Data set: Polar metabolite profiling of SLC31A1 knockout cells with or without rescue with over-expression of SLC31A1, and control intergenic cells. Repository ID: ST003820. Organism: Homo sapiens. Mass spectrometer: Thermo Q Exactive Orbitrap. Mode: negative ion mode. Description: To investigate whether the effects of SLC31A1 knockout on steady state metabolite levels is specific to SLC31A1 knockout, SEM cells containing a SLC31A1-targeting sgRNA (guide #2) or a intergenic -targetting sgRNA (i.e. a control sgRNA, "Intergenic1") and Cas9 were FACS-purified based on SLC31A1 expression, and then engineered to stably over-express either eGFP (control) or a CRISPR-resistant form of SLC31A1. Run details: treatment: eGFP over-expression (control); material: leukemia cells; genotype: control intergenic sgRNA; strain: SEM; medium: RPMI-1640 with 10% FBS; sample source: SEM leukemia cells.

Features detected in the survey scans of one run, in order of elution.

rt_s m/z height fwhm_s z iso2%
451 398.956 9.6e5 3 - -
451 331.012 6.3e5 4 - -
451 395.174 6.0e5 6 - -
451 274.001 5.9e5 5 - -
451 269.039 5.7e5 5 - -
451 183.000 6.2e5 10 - -
451 112.015 6.1e5 6 - -
453 812.921 1.4e6 6 - -
453 303.975 1.1e6 5 - -
453 228.013 7.4e5 5 - -
453 260.981 6.1e5 5 - -
454 151.061 1.3e6 14 - -
454 275.041 1.1e6 6 - -
454 151.994 6.8e5 75 - -
454 124.052 5.6e5 56 - -
456 80.965 4.6e6 33 - -
456 194.906 1.7e6 6 - -
456 111.020 1.2e6 11 - -
457 190.094 4.8e6 14 - -
457 95.980 1.7e6 48 - -
457 163.025 1.3e6 11 - -
457 277.037 1.2e6 13 1 -
457 265.074 1.2e6 6 1 -
457 203.037 8.5e5 24 - -
457 221.047 6.5e5 3 - -
459 229.986 2.3e6 3 1 6
459 136.052 7.1e5 10 - -
461 76.970 2.9e6 54 - -
461 304.981 8.5e5 18 - -
464 105.016 9.5e5 11 - -
465 208.993 3.5e6 21 - -
465 253.002 3.1e6 12 - -
465 275.958 2.1e6 13 1 -
465 286.971 1.5e6 24 - -
465 187.073 1.3e6 18 - -
465 274.038 1.1e6 14 - -
465 297.009 1.1e6 7 - -
465 207.997 9.7e5 21 - -
465 330.980 6.3e5 12 1 -
465 307.048 5.8e5 25 1 -
467 107.024 1.2e6 19 - -
467 105.016 7.0e5 6 - -
469 72.993 1.6e6 13 - -
469 131.016 1.3e6 16 - -
469 136.052 8.0e5 14 - -
469 105.990 6.1e5 11 - -
469 97.041 6.0e5 40 - -
470 106.996 3.1e6 69 - -
470 122.025 1.8e6 99 - -
470 107.036 1.7e6 10 - -
470 132.057 1.5e6 11 - -
470 148.052 1.0e6 13 - -
470 275.022 9.4e5 12 - -
470 187.942 8.9e5 26 - -
470 145.052 8.8e5 10 - -
470 171.068 7.6e5 13 - -
470 163.063 7.1e5 13 - -
470 159.068 6.7e5 10 - -
470 189.021 6.1e5 13 - -
470 245.971 6.0e5 28 - -
470 119.025 5.8e5 13 - -
470 232.925 5.8e5 3 - -
472 192.052 1.3e6 27 - -
472 304.048 7.2e5 18 - -
473 172.958 2.9e6 19 - -
473 232.925 1.1e6 3 - -
473 154.947 1.0e6 21 - -
473 122.036 7.9e5 13 - -
473 121.052 7.9e5 13 - -
473 100.004 7.2e5 29 - -
473 157.052 6.7e5 10 - -
473 161.009 6.4e5 22 - -
475 96.978 1.1e6 81 - -
475 134.036 7.6e5 27 - -
477 790.939 4.4e6 29 1 23
477 116.929 1.3e6 59 - -
478 494.891 3.7e6 19 1 -
478 135.030 2.9e6 5 - -
478 194.906 2.7e6 21 - -
478 625.950 2.5e6 22 1 18
478 293.069 1.2e6 6 1 -
478 426.955 8.0e5 17 - -
478 248.046 7.9e5 14 - -
480 80.965 4.3e6 29 - -
481 190.036 2.9e6 34 1 -
481 249.042 2.8e6 11 - -
481 103.004 2.0e6 54 - -
483 130.015 3.7e6 34 - -
483 160.025 1.1e6 37 - -
483 277.944 6.2e5 24 - -
485 239.004 7.7e5 11 - -
489 76.970 2.7e6 11 - -
489 272.883 7.2e5 18 - -
489 229.959 6.5e5 12 - -
491 329.902 7.2e5 8 - -
491 287.052 8.6e5 22 - -
491 344.976 7.2e5 12 - -
491 236.988 6.5e5 21 - -
494 154.015 1.4e6 83 - -
494 266.999 8.2e5 18 - -
494 362.054 5.7e5 7 1 4
497 245.947 8.2e5 8 - -
499 80.965 4.1e6 10 - -
499 88.004 1.6e6 27 - -
499 204.051 1.2e6 29 - -
499 391.970 1.1e6 8 1 -
499 222.062 9.9e5 11 - -
499 593.961 7.3e5 19 - -
499 98.025 6.1e5 69 - -
500 349.014 6.8e5 15 - -
502 365.084 1.1e6 14 1 -
502 319.029 6.6e5 20 - -
502 345.075 4.3e6 8 1 -
502 373.070 4.1e6 8 1 -
502 363.975 1.5e6 8 - -
502 304.036 1.3e6 15 - -
502 372.074 1.0e6 8 - -
502 323.043 1.0e6 12 1 -
502 305.025 7.5e5 16 - -
502 153.031 6.1e5 30 - -
504 109.041 1.7e6 56 - -
504 272.022 6.5e5 18 - -
505 332.044 1.0e6 12 1 -
505 229.987 3.1e6 3 - -
505 249.042 2.5e6 3 1 -
505 350.976 2.1e6 3 1 7
505 276.988 2.1e6 3 - -
505 416.948 1.8e6 3 1 -
505 304.048 1.7e6 5 - -
505 309.054 1.4e6 3 - -
505 132.057 1.3e6 6 - -
505 375.086 1.2e6 8 - -
505 344.079 9.2e5 9 - -
505 157.052 8.2e5 6 - -
505 380.987 8.1e5 10 - -
505 157.062 7.6e5 13 - -
505 171.068 7.3e5 6 - -
505 189.021 7.2e5 19 - -
505 297.912 6.9e5 9 - -
505 248.046 6.4e5 5 - -
505 334.059 6.4e5 11 - -
505 303.975 6.3e5 3 - -
505 277.996 6.2e5 4 - -
505 167.021 6.1e5 14 - -
505 100.986 5.7e5 56 - -
505 321.986 5.6e5 4 - -
509 80.965 2.9e6 13 - -
509 338.078 1.8e6 5 - -
509 211.002 6.1e5 8 - -
510 135.024 1.9e6 11 - -
512 75.009 4.8e6 16 - -
512 320.998 4.4e6 8 - -
512 313.023 2.4e6 7 1 -
512 316.991 2.4e6 8 - -
512 117.019 1.9e6 10 - -
512 341.018 1.4e6 8 - -
512 349.039 1.3e6 13 - -
512 351.055 9.9e5 10 - -
512 244.027 8.7e5 8 - -
515 321.044 2.6e6 11 - -
515 293.049 1.9e6 10 - -
515 192.988 1.7e6 8 - -
515 323.060 1.1e6 10 - -
515 271.067 6.3e5 10 - -
517 135.036 1.9e6 14 - -
518 262.062 7.9e5 4 - -
518 263.058 4.3e6 4 - -
518 233.047 2.8e6 4 - -
518 295.048 2.4e6 3 1 -
518 338.062 2.4e6 4 - -
518 383.027 1.9e6 3 1 10
518 279.040 1.1e6 3 - -
518 382.031 9.4e5 6 - -
518 322.047 7.9e5 8 - -
521 164.836 4.7e6 24 - -
521 135.895 4.2e6 10 - -
521 323.043 3.8e6 3 - -
521 304.036 3.7e6 6 - -
521 238.007 3.7e6 5 - -
521 291.053 3.6e6 3 - -
521 148.052 3.2e6 6 - -
521 189.021 3.1e6 16 - -
521 101.025 3.0e6 14 - -
521 260.993 2.9e6 4 1 -
521 338.062 2.9e6 3 - -
521 351.074 2.9e6 5 1 -
521 333.028 2.8e6 3 - -
521 323.079 2.8e6 5 1 -
521 310.067 2.7e6 3 - -
521 362.054 2.5e6 5 1 11
521 276.987 2.2e6 4 - -
521 122.036 2.2e6 5 - -
521 179.056 2.0e6 8 - -
521 625.951 1.9e6 4 1 7
521 247.027 1.8e6 3 - -
521 275.022 1.7e6 4 - -
521 259.985 1.7e6 4 - -
521 332.044 1.7e6 3 1 -
521 137.892 1.6e6 11 - -
521 201.802 1.6e6 11 - -
521 304.048 1.6e6 3 - -
521 411.022 1.4e6 6 - -
521 315.985 1.3e6 5 - -
521 303.020 1.2e6 5 - -
521 268.018 1.2e6 7 - -
521 350.975 1.1e6 5 - -
521 245.044 1.1e6 3 - -
521 188.025 1.0e6 8 - -
521 268.801 9.7e5 8 - -
521 273.046 9.5e5 4 - -
521 325.059 9.1e5 6 - -
521 365.054 9.0e5 7 - -
521 261.043 8.9e5 4 - -
521 125.036 8.7e5 6 - -
521 410.026 8.5e5 6 - -
521 270.798 8.3e5 4 - -
521 217.036 8.3e5 10 - -
521 345.075 8.1e5 6 - -
521 363.997 7.7e5 5 - -
521 353.091 7.7e5 4 - -
521 294.052 7.5e5 8 - -
521 240.003 7.3e5 6 - -
521 317.035 7.2e5 6 - -
521 322.084 7.0e5 7 - -
521 333.063 7.0e5 4 - -
521 222.062 6.9e5 8 - -
521 290.069 6.5e5 6 - -
521 361.058 6.4e5 5 - -
521 272.022 6.3e5 5 - -
521 220.983 6.3e5 4 - -
521 321.064 6.2e5 5 - -
521 322.014 6.2e5 4 - -
521 489.000 6.1e5 5 - -
521 229.959 5.9e5 5 - -
521 293.032 5.7e5 10 - -
523 561.970 8.3e5 6 1 -
523 160.025 4.8e6 11 - -
523 153.869 3.3e6 10 - -
523 266.002 2.9e6 8 - -
523 290.088 2.9e6 7 1 -
523 172.958 2.8e6 14 - -
523 426.938 2.6e6 5 - -
523 217.083 2.5e6 10 - -
523 314.966 2.5e6 8 1 10
523 130.889 2.5e6 14 - -
523 128.892 2.5e6 14 - -
523 312.909 2.2e6 11 1 41
523 155.866 2.2e6 10 - -
523 185.987 2.0e6 17 - -
523 253.056 1.8e6 7 - -
523 235.992 1.8e6 8 - -
523 193.035 1.8e6 13 - -
523 156.030 1.6e6 8 - -
523 319.007 1.5e6 11 - -
523 343.980 1.4e6 4 - -
523 200.020 1.4e6 6 - -
523 194.906 1.4e6 6 - -
523 546.959 1.3e6 8 1 -
523 283.030 1.3e6 8 - -
523 283.959 1.3e6 5 - -
523 285.956 1.2e6 6 - -
523 326.065 1.2e6 7 - -
523 283.987 1.2e6 5 - -
523 173.009 1.1e6 19 - -
523 187.036 1.0e6 8 - -
523 235.057 1.0e6 7 - -
523 361.007 9.9e5 4 - -
523 346.992 9.9e5 5 - -
523 159.011 9.0e5 13 - -
523 233.924 8.9e5 4 - -
523 216.051 8.6e5 11 - -
523 350.078 8.2e5 6 - -
523 403.093 8.1e5 5 - -
523 261.073 8.0e5 8 - -
523 235.046 8.0e5 5 - -
523 313.969 8.0e5 6 - -
523 262.057 7.8e5 6 - -
523 229.035 7.7e5 8 - -
523 422.954 7.3e5 5 - -
523 270.899 6.6e5 4 - -
523 250.057 6.5e5 4 - -
523 593.962 6.3e5 8 - -
523 201.041 6.3e5 6 - -
523 277.057 6.1e5 10 - -
523 219.051 6.1e5 11 - -
523 267.999 6.0e5 5 - -
523 126.020 5.9e5 6 - -
523 410.961 5.7e5 8 - -
523 232.046 5.6e5 7 - -
524 294.010 1.7e6 6 - -
524 330.919 1.7e6 8 1 50
524 258.921 1.4e6 12 - -
524 276.932 8.3e5 10 - -
525 197.958 1.2e6 14 - -
525 134.046 1.2e6 10 - -
525 183.013 1.1e6 33 - -
525 132.887 8.7e5 13 - -
525 189.052 7.3e5 11 - -
526 198.954 4.7e6 16 - -
526 245.972 3.0e6 3 - -
526 288.909 2.7e6 10 - -
526 426.938 2.5e6 3 1 -
526 268.902 1.2e6 3 - -
526 336.899 1.2e6 6 1 -
526 277.944 1.0e6 3 - -
526 234.931 8.7e5 10 - -
526 236.078 7.9e5 16 - -
526 223.046 7.1e5 4 - -
526 174.041 7.0e5 13 - -
526 304.068 6.8e5 6 - -
527 252.942 1.2e6 14 1 44
528 112.999 8.3e5 27 - -
529 309.064 4.7e6 4 - -
529 278.057 4.3e6 4 - -
529 260.992 4.3e6 3 - -
529 305.033 3.4e6 3 - -
529 337.059 3.2e6 3 - -
529 245.972 3.0e6 3 - -
529 362.042 3.0e6 3 - -
529 276.987 2.6e6 3 - -
529 416.948 2.4e6 4 1 -
529 426.938 2.3e6 3 - -
529 323.043 2.3e6 3 - -
529 136.052 2.1e6 6 - -
529 130.051 2.0e6 6 - -
529 171.068 1.9e6 6 - -
529 276.041 1.9e6 4 - -
529 134.036 1.9e6 6 - -
529 277.944 1.9e6 3 - -
529 351.074 1.7e6 3 - -
529 259.985 1.7e6 3 - -
529 323.079 1.6e6 3 - -
529 204.051 1.6e6 13 - -
529 273.045 1.6e6 5 - -
529 268.801 1.5e6 3 - -
529 96.922 1.5e6 14 - -
529 251.004 1.4e6 10 - -
529 206.067 1.1e6 14 - -
529 262.074 1.0e6 4 - -
529 346.879 1.0e6 3 - -
529 245.044 9.9e5 4 - -
529 161.842 9.8e5 16 - -
529 203.067 9.3e5 8 - -
529 287.912 9.3e5 10 1 -
529 270.798 9.1e5 3 - -
529 181.992 9.0e5 5 - -
529 100.041 8.7e5 14 - -
529 304.036 8.5e5 4 - -
529 144.030 8.2e5 14 - -
529 233.924 7.8e5 9 - -
529 343.967 7.6e5 6 - -
529 245.015 7.5e5 3 - -
529 317.035 7.4e5 5 - -
529 398.957 6.8e5 4 - -
529 118.015 6.7e5 14 - -
529 364.890 6.7e5 8 - -
529 188.057 6.6e5 6 - -
529 153.031 6.4e5 8 - -
529 98.025 6.1e5 10 - -
529 332.044 5.9e5 7 - -
529 269.039 5.9e5 3 - -
529 295.003 5.8e5 3 - -
529 169.062 5.8e5 8 - -
529 251.945 5.7e5 3 - -
530 309.103 7.2e5 10 1 -
530 372.971 6.8e5 10 - -
531 164.840 1.6e6 14 - -
531 162.842 1.5e6 11 - -
531 243.083 1.0e6 11 - -
531 199.991 6.8e5 22 - -
533 306.052 4.6e6 3 - -
533 277.037 4.4e6 3 - -
533 323.043 3.7e6 4 - -
533 123.062 3.4e6 10 - -
533 362.042 3.4e6 3 - -
533 305.032 3.1e6 5 - -
533 268.801 1.9e6 4 - -
533 277.944 1.9e6 3 - -
533 192.051 1.7e6 16 - -
533 171.041 1.7e6 8 - -
533 350.042 1.7e6 5 - -
533 209.934 1.6e6 13 - -
533 439.149 1.6e6 8 1 -
533 416.947 1.5e6 3 - -
533 270.798 1.4e6 4 - -
533 372.023 1.3e6 10 1 -
533 262.074 1.3e6 4 - -
533 143.010 1.2e6 10 - -
533 323.079 1.2e6 3 - -
533 266.804 1.1e6 6 - -
533 322.047 1.0e6 5 - -
533 187.073 1.0e6 14 - -
533 245.044 9.6e5 3 - -
533 310.902 9.4e5 8 - -
533 407.990 9.2e5 4 - -
533 170.057 8.9e5 8 - -
533 152.884 8.9e5 10 - -
533 467.946 8.7e5 6 - -
533 409.987 8.5e5 5 - -
533 74.025 8.5e5 10 - -
